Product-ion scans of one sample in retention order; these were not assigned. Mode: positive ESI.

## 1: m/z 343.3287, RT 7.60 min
95.0884[3.4] / 255.2282[41.3] / 256.2290[7.2] / 282.2751[100.0] / 283.2797[16.4] / 326.3046[17.8] / 327.3048[4.3] / 343.3254[3.8]

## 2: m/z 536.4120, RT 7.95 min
254.2443[100.0] / 255.2502[22.7] / 256.2504[8.7] / 326.2141[7.7]

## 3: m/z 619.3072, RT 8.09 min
499.3570[5.7] / 500.3728[3.1] / 539.3497[3.8] / 540.3561[2.1] / 617.4200[3.5] / 619.3069[100.0]

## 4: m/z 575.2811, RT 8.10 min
142.9347[4.8] / 455.3280[9.6] / 456.3373[4.6] / 573.3978[5.1] / 575.2808[100.0]

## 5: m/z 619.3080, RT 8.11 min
239.0844[1.4] / 265.1002[1.6] / 499.3617[6.1] / 500.3647[3.3] / 539.3518[2.2] / 617.3879[1.4] / 617.4221[2.2] / 619.3077[100.0]

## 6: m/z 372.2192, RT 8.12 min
158.9746[100.0] / 159.9781[5.4] / 160.9713[46.0] / 161.9757[9.5] / 212.2346[49.4] / 213.2395[5.8] / 324.3231[2.9] / 372.2189[44.4]

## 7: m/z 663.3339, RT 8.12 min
543.3845[4.2] / 544.3845[2.8] / 561.4075[3.3] / 661.3922[2.3] / 661.4486[2.6] / 663.3331[100.0]

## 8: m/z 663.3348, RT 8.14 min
543.3836[3.3] / 661.4039[3.4] / 663.3347[100.0]

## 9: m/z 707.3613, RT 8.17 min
605.4125[4.6] / 606.4286[4.3] / 607.4246[4.9] / 608.4299[3.9] / 707.3596[100.0]

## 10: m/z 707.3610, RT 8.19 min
587.4145[4.1] / 605.4207[6.0] / 607.4352[3.5] / 608.4340[3.4] / 704.4960[4.0] / 707.3607[100.0]

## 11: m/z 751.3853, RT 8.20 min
649.4465[4.0] / 651.4624[6.4] / 751.3845[100.0]

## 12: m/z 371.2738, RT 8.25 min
158.9739[5.3] / 212.2359[6.4] / 283.2612[9.5] / 310.3058[45.4] / 311.3126[8.1] / 354.3365[5.3] / 371.2749[100.0]

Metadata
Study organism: Homo sapiens
Acquired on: maXis
Health: no asthma
Material: child mattress dust
Study: Mattress Dust
Tags: asthma
